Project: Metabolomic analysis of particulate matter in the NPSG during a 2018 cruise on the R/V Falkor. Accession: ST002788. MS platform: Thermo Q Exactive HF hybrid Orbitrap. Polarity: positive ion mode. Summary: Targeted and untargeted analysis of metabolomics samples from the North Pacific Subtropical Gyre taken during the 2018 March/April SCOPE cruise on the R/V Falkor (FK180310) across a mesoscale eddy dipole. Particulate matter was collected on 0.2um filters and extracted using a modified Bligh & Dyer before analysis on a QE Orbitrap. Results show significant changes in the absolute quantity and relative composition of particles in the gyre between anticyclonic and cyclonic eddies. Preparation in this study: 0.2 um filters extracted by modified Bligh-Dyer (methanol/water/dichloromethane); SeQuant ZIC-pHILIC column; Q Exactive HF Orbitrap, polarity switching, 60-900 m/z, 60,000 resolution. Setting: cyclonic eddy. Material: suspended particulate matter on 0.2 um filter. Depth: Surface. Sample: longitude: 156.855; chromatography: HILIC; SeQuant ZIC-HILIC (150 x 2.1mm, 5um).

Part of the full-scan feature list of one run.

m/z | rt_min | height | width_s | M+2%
232.191 | 7.62 | 4.8e4 | 15 | -
223.097 | 7.62 | 4.7e4 | 5 | -
244.944 | 7.64 | 1.6e5 | 33 | -
242.880 | 7.64 | 7.3e4 | 22 | -
450.270 | 7.64 | 5.5e4 | 34 | -
93.041 | 7.64 | 5.4e4 | 7 | -
118.123 | 7.65 | 6.1e4 | 17 | -
295.191 | 7.65 | 5.5e4 | 38 | -
116.002 | 7.65 | 5.2e4 | 20 | -
113.071 | 7.65 | 4.8e4 | 13 | -
300.181 | 7.65 | 4.2e4 | 17 | -
143.067 | 7.67 | 5.6e4 | 11 | -
83.086 | 7.67 | 4.6e4 | 5 | -
229.978 | 7.68 | 2.2e5 | 31 | -
126.041 | 7.68 | 1.5e5 | 101 | -
142.054 | 7.68 | 1.1e5 | 98 | -
303.155 | 7.68 | 1.0e5 | 15 | -
220.118 | 7.68 | 9.4e4 | 151 | -
259.129 | 7.68 | 6.1e4 | 10 | -
115.557 | 7.68 | 4.6e4 | 6 | -
106.087 | 7.70 | 2.4e5 | 27 | -
226.983 | 7.70 | 1.8e5 | 31 | -
242.947 | 7.70 | 1.4e5 | 34 | -
416.178 | 7.70 | 1.1e5 | 15 | -
243.958 | 7.70 | 8.5e4 | 29 | -
259.154 | 7.70 | 5.4e4 | 14 | -
198.113 | 7.70 | 4.9e4 | 10 | -
272.186 | 7.70 | 4.9e4 | 13 | -
153.102 | 7.70 | 4.8e4 | 18 | -
95.049 | 7.71 | 1.1e5 | 6 | -
257.102 | 7.71 | 5.7e4 | 29 | -
157.097 | 7.73 | 9.1e4 | 15 | -
165.064 | 7.73 | 7.0e4 | 10 | -
122.105 | 7.73 | 5.1e4 | 9 | -
143.107 | 7.73 | 5.1e4 | 21 | -
199.042 | 7.74 | 2.2e5 | 82 | -
134.081 | 7.74 | 2.1e5 | 50 | -
269.011 | 7.74 | 1.5e5 | 82 | -
103.051 | 7.74 | 6.1e4 | 21 | -
183.113 | 7.74 | 5.3e4 | 17 | -
273.170 | 7.74 | 4.8e4 | 10 | -
140.004 | 7.76 | 2.0e5 | 83 | -
136.076 | 7.76 | 1.1e5 | 44 | -
140.107 | 7.76 | 5.6e4 | 12 | -
313.001 | 7.77 | 2.6e5 | 82 | -
152.074 | 7.77 | 1.9e5 | 16 | -
226.021 | 7.77 | 1.0e5 | 75 | -
182.094 | 7.77 | 9.1e4 | 18 | -
201.039 | 7.77 | 7.6e4 | 77 | -
167.068 | 7.77 | 7.4e4 | 55 | -
64.017 | 7.77 | 5.4e4 | 35 | -
221.117 | 7.77 | 5.3e4 | 8 | -
179.054 | 7.77 | 5.0e4 | 11 | -
172.181 | 7.77 | 4.4e4 | 18 | -
146.081 | 7.79 | 2.5e5 | 62 | -
143.030 | 7.79 | 7.7e4 | 61 | -
376.197 | 7.79 | 6.5e4 | 19 | -
198.149 | 7.79 | 6.2e4 | 96 | -
108.081 | 7.79 | 6.0e4 | 72 | -
279.159 | 7.79 | 4.5e4 | 19 | -
84.012 | 7.80 | 2.3e5 | 114 | -
83.015 | 7.80 | 2.1e5 | 93 | -
127.112 | 7.82 | 6.4e4 | 83 | -
378.249 | 7.82 | 4.9e4 | 6 | -
271.117 | 7.82 | 4.7e4 | 12 | -
239.022 | 7.83 | 2.3e5 | 74 | -
172.133 | 7.83 | 1.1e5 | 36 | -
241.019 | 7.83 | 9.0e4 | 77 | -
227.018 | 7.83 | 8.9e4 | 74 | -
314.998 | 7.83 | 7.6e4 | 49 | -
142.086 | 7.83 | 6.1e4 | 68 | -
111.040 | 7.83 | 5.7e4 | 6 | -
207.073 | 7.85 | 6.9e4 | 11 | -
348.238 | 7.85 | 5.4e4 | 6 | -
186.160 | 7.85 | 5.3e4 | 19 | -
165.064 | 7.86 | 6.6e4 | 4 | -
176.092 | 7.88 | 1.2e5 | 38 | -
223.097 | 7.88 | 5.7e4 | 15 | -
84.056 | 7.88 | 4.7e4 | 10 | -
286.165 | 7.88 | 4.6e4 | 6 | -
101.026 | 7.89 | 1.2e5 | 77 | -
182.045 | 7.89 | 5.9e4 | 49 | -
88.040 | 7.89 | 5.9e4 | 40 | -
285.030 | 7.89 | 5.0e4 | 7 | -
303.937 | 7.89 | 5.0e4 | 9 | -
408.259 | 7.91 | 5.1e4 | 10 | -
165.064 | 7.92 | 6.2e4 | 27 | -
112.040 | 7.92 | 5.9e4 | 57 | -
336.326 | 7.92 | 5.4e4 | 17 | -
244.118 | 7.92 | 5.2e4 | 18 | -
221.117 | 7.92 | 5.0e4 | 23 | -
390.249 | 7.92 | 4.7e4 | 8 | -
299.185 | 7.92 | 4.6e4 | 16 | -
223.977 | 7.94 | 2.8e5 | 71 | -
292.014 | 7.94 | 2.5e5 | 55 | -
133.099 | 7.94 | 1.9e5 | 14 | -
165.051 | 7.94 | 1.4e5 | 78 | -
251.985 | 7.94 | 8.3e4 | 44 | -
241.954 | 7.94 | 7.8e4 | 44 | -
140.021 | 7.94 | 6.4e4 | 30 | -
151.035 | 7.94 | 5.6e4 | 42 | -
264.181 | 7.94 | 5.2e4 | 11 | -
228.131 | 7.94 | 4.6e4 | 25 | -
125.020 | 7.95 | 8.1e4 | 61 | -
140.079 | 7.95 | 5.9e4 | 14 | -
310.310 | 7.95 | 5.8e4 | 17 | -
188.092 | 7.95 | 4.8e4 | 46 | -
222.149 | 7.95 | 4.6e4 | 16 | -
161.133 | 7.95 | 4.6e4 | 6 | -
240.023 | 7.97 | 1.7e5 | 34 | -
157.170 | 7.97 | 1.2e5 | 32 | -
228.160 | 7.97 | 7.4e4 | 47 | -
196.933 | 7.97 | 7.4e4 | 44 | -
102.128 | 7.97 | 5.9e4 | 70 | -
103.087 | 7.97 | 5.9e4 | 23 | -
257.102 | 7.97 | 5.2e4 | 5 | -
253.180 | 7.97 | 4.8e4 | 22 | -
102.022 | 7.98 | 1.4e5 | 97 | -
241.004 | 7.98 | 7.1e4 | 26 | -
113.071 | 7.98 | 5.4e4 | 16 | -
151.042 | 8.00 | 2.4e5 | 15 | -
272.150 | 8.00 | 7.1e4 | 35 | -
118.123 | 8.00 | 6.5e4 | 62 | -
85.029 | 8.00 | 4.6e4 | 9 | -
140.107 | 8.00 | 4.5e4 | 19 | -
148.043 | 8.03 | 1.5e5 | 15 | -
168.052 | 8.03 | 1.3e5 | 14 | -
95.050 | 8.03 | 9.9e4 | 42 | -
214.975 | 8.03 | 7.4e4 | 28 | -
167.143 | 8.03 | 5.6e4 | 18 | -
207.073 | 8.03 | 5.5e4 | 5 | -
185.034 | 8.04 | 5.1e4 | 9 | -
96.089 | 8.06 | 5.4e4 | 8 | -
200.994 | 8.09 | 2.2e5 | 29 | -
218.960 | 8.09 | 8.8e4 | 44 | -
200.043 | 8.09 | 7.9e4 | 97 | -
286.165 | 8.09 | 4.1e4 | 10 | -
237.959 | 8.10 | 1.5e5 | 42 | -
145.061 | 8.10 | 1.4e5 | 37 | -
115.557 | 8.10 | 5.6e4 | 12 | -
93.041 | 8.10 | 5.5e4 | 44 | -
313.144 | 8.10 | 4.0e4 | 8 | -
199.998 | 8.12 | 9.5e4 | 25 | -
242.021 | 8.13 | 9.0e4 | 38 | -
178.123 | 8.13 | 8.9e4 | 73 | -
100.113 | 8.13 | 5.4e4 | 40 | -
261.984 | 8.13 | 5.4e4 | 18 | -
217.008 | 8.13 | 4.5e4 | 9 | -
239.957 | 8.15 | 2.0e5 | 46 | -
198.931 | 8.15 | 1.1e5 | 35 | -
216.963 | 8.15 | 1.0e5 | 46 | -
333.880 | 8.15 | 9.9e4 | 39 | -
201.995 | 8.15 | 4.8e4 | 6 | -
331.882 | 8.15 | 4.8e4 | 9 | -
183.037 | 8.16 | 8.0e4 | 14 | -
335.877 | 8.16 | 7.7e4 | 44 | -
224.128 | 8.16 | 5.7e4 | 44 | -
83.536 | 8.16 | 5.1e4 | 9 | -
335.190 | 8.16 | 5.1e4 | 14 | -
152.082 | 8.16 | 5.0e4 | 30 | -
257.990 | 8.20 | 1.4e5 | 61 | -
63.027 | 8.20 | 1.3e5 | 15 | -
136.047 | 8.21 | 2.1e5 | 15 | -
161.033 | 8.21 | 5.9e4 | 27 | -
139.123 | 8.21 | 5.7e4 | 11 | -
172.181 | 8.21 | 4.7e4 | 10 | -
259.987 | 8.23 | 1.4e5 | 54 | -
222.116 | 8.24 | 9.1e4 | 26 | -
241.155 | 8.24 | 6.0e4 | 17 | -
119.069 | 8.26 | 4.2e4 | 4 | -
182.060 | 8.27 | 1.6e5 | 15 | -
223.064 | 8.27 | 1.0e5 | 19 | -
242.223 | 8.27 | 8.6e4 | 21 | -
147.048 | 8.27 | 8.2e4 | 21 | -
247.166 | 8.27 | 4.7e4 | 12 | -
209.154 | 8.27 | 4.3e4 | 11 | -
137.060 | 8.29 | 5.2e4 | 16 | -
294.155 | 8.29 | 4.5e4 | 7 | -
315.180 | 8.29 | 4.2e4 | 12 | -
296.882 | 8.30 | 4.2e4 | 11 | -
180.073 | 8.30 | 4.1e4 | 6 | -
229.107 | 8.32 | 4.5e4 | 20 | -
757.017 | 8.33 | 1.7e5 | 40 | -
331.882 | 8.33 | 5.8e4 | 5 | -
182.094 | 8.35 | 5.1e4 | 16 | -
147.117 | 8.35 | 4.0e4 | 8 | -
185.154 | 8.36 | 4.7e4 | 22 | -
177.058 | 8.38 | 4.5e4 | 8 | -
226.144 | 8.38 | 3.8e4 | 9 | -
88.113 | 8.39 | 1.9e5 | 27 | -
283.283 | 8.39 | 4.4e4 | 7 | -
118.035 | 8.41 | 4.3e4 | 10 | -
167.143 | 8.41 | 4.2e4 | 9 | -
759.014 | 8.42 | 1.7e5 | 37 | -
241.004 | 8.42 | 4.2e4 | 5 | -
140.107 | 8.42 | 4.0e4 | 9 | -
382.000 | 8.44 | 5.0e4 | 33 | -
185.129 | 8.44 | 4.7e4 | 12 | -
133.101 | 8.45 | 5.5e4 | 23 | -
763.008 | 8.45 | 5.3e4 | 18 | -
251.128 | 8.45 | 4.6e4 | 9 | -
247.101 | 8.47 | 8.3e4 | 27 | -
83.536 | 8.47 | 5.1e4 | 17 | -
143.030 | 8.47 | 4.6e4 | 15 | -
755.020 | 8.48 | 1.4e5 | 44 | -
228.160 | 8.48 | 3.9e4 | 5 | -
753.023 | 8.50 | 6.4e4 | 35 | -
199.133 | 8.50 | 4.4e4 | 8 | -
234.974 | 8.51 | 3.6e4 | 6 | -
100.040 | 8.53 | 2.2e5 | 4 | -
111.092 | 8.53 | 2.2e5 | 4 | -
69.045 | 8.53 | 2.1e5 | 5 | -
85.077 | 8.53 | 2.1e5 | 4 | -
165.058 | 8.53 | 1.8e5 | 14 | -
148.097 | 8.53 | 8.9e4 | 37 | -
122.072 | 8.53 | 8.1e4 | 64 | -
127.050 | 8.53 | 8.1e4 | 15 | -
161.092 | 8.53 | 6.9e4 | 14 | -
159.936 | 8.53 | 5.3e4 | 33 | -
316.176 | 8.53 | 5.3e4 | 8 | -
139.123 | 8.53 | 5.1e4 | 49 | -
247.166 | 8.53 | 4.6e4 | 8 | -
72.081 | 8.54 | 1.4e5 | 13 | -
187.108 | 8.54 | 8.4e4 | 26 | -
151.042 | 8.56 | 2.2e5 | 17 | -
177.091 | 8.56 | 4.9e4 | 15 | -
223.097 | 8.56 | 4.8e4 | 9 | -
179.143 | 8.56 | 3.6e4 | 8 | -
272.134 | 8.59 | 9.7e4 | 24 | -
198.040 | 8.59 | 5.2e4 | 40 | -
763.009 | 8.61 | 4.8e4 | 11 | -
383.997 | 8.61 | 4.6e4 | 27 | -
761.011 | 8.62 | 1.0e5 | 45 | -
202.108 | 8.62 | 4.5e4 | 14 | -
101.108 | 8.64 | 1.8e5 | 11 | -
350.181 | 8.64 | 5.2e4 | 15 | -
255.108 | 8.65 | 5.4e4 | 14 | -
195.077 | 8.67 | 1.7e5 | 17 | -
311.185 | 8.67 | 4.1e4 | 22 | -
108.081 | 8.68 | 4.8e4 | 27 | -
292.888 | 8.68 | 4.5e4 | 5 | -
145.061 | 8.70 | 2.2e5 | 17 | -
239.164 | 8.70 | 4.6e4 | 7 | -
216.086 | 8.70 | 4.5e4 | 24 | -
228.160 | 8.70 | 4.3e4 | 21 | -
346.223 | 8.70 | 4.1e4 | 10 | -
147.100 | 8.71 | 2.3e5 | 22 | -
192.102 | 8.71 | 4.6e4 | 39 | -
166.071 | 8.71 | 4.2e4 | 12 | -
408.223 | 8.71 | 4.1e4 | 6 | -
259.129 | 8.73 | 4.9e4 | 6 | -
133.968 | 8.73 | 3.9e4 | 8 | -
345.003 | 8.74 | 5.0e4 | 17 | -
320.170 | 8.74 | 4.2e4 | 14 | -
226.107 | 8.76 | 4.5e4 | 6 | -
189.076 | 8.77 | 6.6e4 | 18 | -
87.045 | 8.79 | 2.8e5 | 20 | -
199.005 | 8.79 | 4.6e4 | 16 | -
266.160 | 8.84 | 1.3e5 | 18 | -
163.079 | 8.84 | 4.7e4 | 6 | -
213.099 | 8.85 | 1.8e5 | 184 | -
720.019 | 8.85 | 8.0e4 | 44 | -
130.980 | 8.85 | 7.9e4 | 62 | -
223.064 | 8.87 | 1.8e5 | 16 | -
91.543 | 8.87 | 7.2e4 | 16 | -
187.144 | 8.87 | 4.6e4 | 10 | -
249.185 | 8.87 | 3.9e4 | 5 | -
177.091 | 8.87 | 3.9e4 | 7 | -
133.101 | 8.87 | 3.8e4 | 9 | -
130.050 | 8.88 | 4.7e4 | 14 | -
194.070 | 8.88 | 4.0e4 | 7 | -
289.139 | 8.90 | 2.6e5 | 14 | -
90.056 | 8.90 | 1.7e5 | 20 | -
316.176 | 8.90 | 4.2e4 | 8 | -
119.090 | 8.90 | 3.6e4 | 11 | -
343.006 | 8.91 | 6.4e4 | 55 | -
264.916 | 8.94 | 4.4e4 | 6 | -
718.021 | 8.96 | 8.4e4 | 69 | -
599.022 | 8.96 | 7.7e4 | 43 | -
268.911 | 8.96 | 4.2e4 | 20 | -
329.134 | 8.99 | 2.4e5 | 17 | -
182.067 | 8.99 | 8.9e4 | 14 | -
156.033 | 8.99 | 7.2e4 | 33 | -
160.108 | 8.99 | 6.0e4 | 6 | -
119.988 | 8.99 | 4.6e4 | 7 | -
716.025 | 9.00 | 7.2e4 | 74 | -
390.054 | 9.00 | 5.2e4 | 10 | -
216.086 | 9.00 | 4.6e4 | 36 | -
316.212 | 9.00 | 4.4e4 | 8 | -
101.026 | 9.00 | 3.7e4 | 5 | -
611.055 | 9.02 | 7.1e4 | 38 | -
548.067 | 9.02 | 4.9e4 | 23 | -
248.903 | 9.02 | 4.3e4 | 9 | -
314.544 | 9.02 | 3.6e4 | 6 | -
115.123 | 9.05 | 1.2e5 | 12 | -
189.124 | 9.05 | 8.9e4 | 32 | -
610.056 | 9.05 | 6.0e4 | 19 | -
360.507 | 9.05 | 6.0e4 | 34 | -
167.074 | 9.05 | 5.5e4 | 5 | -
196.133 | 9.05 | 4.1e4 | 14 | -
341.045 | 9.06 | 1.5e5 | 36 | -
421.549 | 9.06 | 9.6e4 | 17 | -
85.077 | 9.06 | 4.9e4 | 10 | -
722.052 | 9.06 | 3.7e4 | 18 | -
206.987 | 9.08 | 4.4e4 | 17 | -
130.159 | 9.09 | 4.1e4 | 9 | -
208.984 | 9.09 | 3.8e4 | 12 | -
209.981 | 9.11 | 1.5e5 | 57 | -
419.552 | 9.13 | 2.4e5 | 28 | -
111.040 | 9.13 | 1.4e5 | 56 | -
71.038 | 9.13 | 1.3e5 | 44 | -
473.554 | 9.13 | 9.3e4 | 28 | -
367.547 | 9.13 | 6.7e4 | 24 | -
108.081 | 9.13 | 4.1e4 | 19 | -
445.055 | 9.14 | 2.8e5 | 36 | -
344.042 | 9.14 | 2.5e5 | 52 | -
175.108 | 9.14 | 2.1e5 | 13 | -
609.057 | 9.14 | 2.1e5 | 30 | -
103.051 | 9.14 | 2.0e5 | 47 | -
723.052 | 9.14 | 1.8e5 | 43 | -
603.066 | 9.14 | 1.6e5 | 33 | -
549.065 | 9.14 | 1.6e5 | 33 | -
366.549 | 9.14 | 1.4e5 | 25 | -
365.550 | 9.14 | 1.3e5 | 29 | -
88.064 | 9.14 | 1.2e5 | 63 | -
364.552 | 9.14 | 1.0e5 | 25 | -
601.019 | 9.14 | 9.3e4 | 36 | -
363.553 | 9.14 | 8.9e4 | 9 | -
711.570 | 9.14 | 8.6e4 | 28 | -
762.025 | 9.14 | 7.4e4 | 47 | -
500.054 | 9.14 | 7.1e4 | 16 | -
551.561 | 9.14 | 7.1e4 | 36 | -
98.060 | 9.14 | 4.9e4 | 9 | -
550.563 | 9.14 | 4.6e4 | 10 | -
254.901 | 9.14 | 4.1e4 | 14 | -
417.555 | 9.16 | 1.7e5 | 25 | -
656.070 | 9.16 | 1.6e5 | 36 | -
505.048 | 9.16 | 1.3e5 | 39 | -
720.056 | 9.16 | 1.3e5 | 41 | -
392.051 | 9.16 | 1.2e5 | 12 | -
313.545 | 9.16 | 1.0e5 | 33 | -
310.550 | 9.16 | 1.0e5 | 32 | -
553.558 | 9.16 | 9.6e4 | 32 | -
554.557 | 9.16 | 7.8e4 | 35 | -
722.016 | 9.16 | 4.9e4 | 17 | -
869.080 | 9.16 | 4.2e4 | 13 | -
447.052 | 9.17 | 1.9e5 | 41 | -
871.078 | 9.17 | 1.7e5 | 19 | -
713.567 | 9.17 | 1.4e5 | 28 | -
416.557 | 9.17 | 1.0e5 | 19 | -
443.058 | 9.17 | 9.3e4 | 18 | -
200.002 | 9.17 | 6.7e4 | 53 | -
359.509 | 9.17 | 6.4e4 | 36 | -
470.558 | 9.17 | 5.7e4 | 20 | -
247.058 | 9.17 | 4.3e4 | 20 | -
872.077 | 9.19 | 2.1e5 | 24 | -
337.051 | 9.19 | 1.7e5 | 32 | -
116.107 | 9.19 | 1.6e5 | 8 | -
105.104 | 9.19 | 1.0e5 | 5 | -
472.555 | 9.19 | 9.9e4 | 27 | -
712.568 | 9.19 | 8.7e4 | 44 | -
715.564 | 9.19 | 8.3e4 | 32 | -
759.030 | 9.19 | 7.9e4 | 6 | -
449.049 | 9.19 | 7.2e4 | 40 | -
602.017 | 9.19 | 6.7e4 | 34 | -
358.510 | 9.19 | 6.4e4 | 28 | -
878.067 | 9.19 | 5.4e4 | 19 | -
199.005 | 9.19 | 4.6e4 | 19 | -
495.063 | 9.21 | 2.8e5 | 38 | -
186.160 | 9.21 | 2.8e5 | 8 | -
873.075 | 9.21 | 2.7e5 | 25 | -
420.551 | 9.21 | 1.6e5 | 20 | -
289.041 | 9.21 | 1.6e5 | 44 | -
604.065 | 9.21 | 1.4e5 | 27 | -
664.058 | 9.21 | 1.3e5 | 33 | -
397.045 | 9.21 | 1.2e5 | 48 | -
552.560 | 9.21 | 9.6e4 | 24 | -
761.027 | 9.21 | 9.2e4 | 22 | -
60.082 | 9.21 | 9.2e4 | 6 | -
471.557 | 9.21 | 7.9e4 | 20 | -
100.113 | 9.21 | 7.1e4 | 11 | -
821.069 | 9.21 | 6.3e4 | 10 | -
148.061 | 9.21 | 6.1e4 | 4 | -
105.091 | 9.21 | 5.8e4 | 59 | -
157.978 | 9.21 | 4.1e4 | 23 | -
662.061 | 9.22 | 2.5e5 | 40 | -
312.547 | 9.22 | 1.6e5 | 21 | -
452.045 | 9.22 | 1.0e5 | 43 | -
870.080 | 9.22 | 8.1e4 | 27 | -
558.051 | 9.22 | 8.1e4 | 23 | -
394.048 | 9.22 | 6.5e4 | 39 | -
555.555 | 9.22 | 5.9e4 | 21 | -
356.118 | 9.22 | 5.5e4 | 10 | -
141.067 | 9.22 | 4.9e4 | 27 | -
343.042 | 9.22 | 4.4e4 | 13 | -
366.499 | 9.22 | 4.2e4 | 8 | -
168.102 | 9.22 | 3.8e4 | 8 | -
418.554 | 9.24 | 2.4e5 | 23 | -
232.044 | 9.24 | 1.4e5 | 50 | -
161.063 | 9.24 | 1.3e5 | 12 | -
